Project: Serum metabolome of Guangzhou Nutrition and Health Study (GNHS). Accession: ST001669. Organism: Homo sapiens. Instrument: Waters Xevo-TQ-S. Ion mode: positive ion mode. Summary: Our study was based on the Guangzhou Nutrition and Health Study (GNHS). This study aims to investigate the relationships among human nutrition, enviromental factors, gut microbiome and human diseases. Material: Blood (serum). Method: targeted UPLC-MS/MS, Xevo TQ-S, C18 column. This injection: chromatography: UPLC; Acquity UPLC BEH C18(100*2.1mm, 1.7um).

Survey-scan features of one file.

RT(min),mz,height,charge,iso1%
0.56,282.100,8.8e3,-,-
0.64,121.900,1.2e4,-,-
0.65,310.200,8.9e5,-,-
0.79,121.900,1.5e4,-,-
0.79,310.200,9.4e5,-,-
0.79,282.100,6.5e5,-,-
0.91,282.100,1.4e4,-,-
0.91,121.900,1.1e4,-,-
0.95,121.900,1.4e4,-,-
0.96,282.100,1.6e4,-,-
1.00,282.100,1.2e4,-,-
1.03,121.900,1.6e4,-,-
1.05,282.100,1.8e4,-,-
1.10,121.900,1.3e4,-,-
1.14,121.900,1.1e4,-,-
1.16,282.100,1.1e5,-,-
1.19,121.900,2.5e3,-,-
1.27,310.200,5.1e4,-,-
1.37,75.800,2.6e3,-,-
1.43,121.900,6.4e3,-,-
1.43,298.100,2.8e3,-,-
1.46,310.200,1.3e4,-,-
